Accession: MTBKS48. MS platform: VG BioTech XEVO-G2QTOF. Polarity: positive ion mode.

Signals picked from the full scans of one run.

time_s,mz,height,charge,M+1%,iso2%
839,145.929,5.3e2,-,-,-
840,184.985,6.0e2,-,-,-
840,117.936,4.5e2,-,-,-
841,159.968,6.1e2,-,-,-
842,143.959,5.0e2,-,-,-
843,187.960,3.7e2,-,-,-
843,169.978,4.2e2,-,-,-
843,139.965,4.7e2,-,-,-
843,184.987,4.4e2,-,-,-
844,145.929,5.4e2,-,-,-
846,184.986,4.2e2,-,-,-
846,145.930,4.2e2,-,-,-
847,143.963,4.5e2,-,-,-
847,117.935,4.7e2,-,-,-
847,97.969,3.5e2,-,-,-
848,107.951,3.6e2,-,-,-
848,96.962,3.5e2,-,-,-
849,159.965,4.3e2,-,-,-
850,159.969,4.0e2,-,-,-
851,159.968,6.9e2,-,-,-
851,143.959,5.3e2,-,-,-
851,187.964,4.2e2,-,-,-
852,136.953,3.5e2,-,-,-
852,184.984,4.2e2,-,-,-
852,159.966,4.3e2,-,-,-
853,145.930,5.2e2,-,-,-
853,117.934,3.8e2,-,-,-
854,182.985,1.0e3,-,-,-
856,145.929,5.0e2,-,-,-
856,107.950,3.6e2,-,-,-
857,118.942,6.3e2,-,-,-
858,143.960,4.9e2,-,-,-
858,142.957,3.7e2,-,-,-
859,159.969,4.6e2,-,-,-
859,184.986,4.3e2,-,-,-
860,139.964,4.1e2,-,-,-
860,118.942,5.4e2,-,-,-
861,184.985,4.4e2,-,-,-
861,117.935,5.0e2,-,-,-
861,159.968,5.0e2,1,6,-
862,145.929,6.5e2,-,-,-
862,118.945,6.0e2,-,-,-
862,143.960,4.2e2,-,-,-
863,184.986,4.3e2,-,-,-
863,182.985,9.8e2,-,-,-
864,143.961,5.2e2,-,-,-
864,117.934,4.6e2,-,-,-
866,159.967,4.5e2,-,-,-
867,118.941,4.2e2,-,-,-
867,142.962,3.7e2,-,-,-
868,143.958,3.6e2,-,-,-
869,118.943,4.8e2,-,-,-
874,145.930,3.9e2,-,-,-
875,182.985,8.5e2,-,-,-
875,145.930,3.7e2,-,-,-
876,135.945,8.4e2,-,-,-
876,118.942,4.6e2,-,-,-
877,113.962,7.4e2,-,-,-
878,159.970,6.3e2,-,-,-
879,143.959,4.4e2,-,-,-
879,169.977,3.7e2,-,-,-
880,145.930,3.9e2,-,-,-
881,159.968,5.4e2,-,-,-
881,117.935,4.0e2,-,-,-
882,118.942,4.5e2,-,-,-
884,182.985,8.2e2,-,-,-
886,163.941,7.8e2,-,-,-
886,143.959,4.0e2,-,-,-
887,117.935,4.0e2,-,-,-
888,186.954,6.4e2,-,-,-
888,130.969,5.6e2,1,16,-
889,145.930,4.2e2,-,-,-
889,118.943,4.3e2,-,-,-
890,97.970,3.7e2,-,-,-
890,145.930,3.9e2,-,-,-
892,143.958,4.5e2,-,-,-
894,163.942,4.8e2,-,-,-
895,184.986,4.7e2,-,-,-
897,117.936,3.7e2,-,-,-
897,143.959,4.0e2,-,-,-
898,159.973,4.1e2,-,-,-
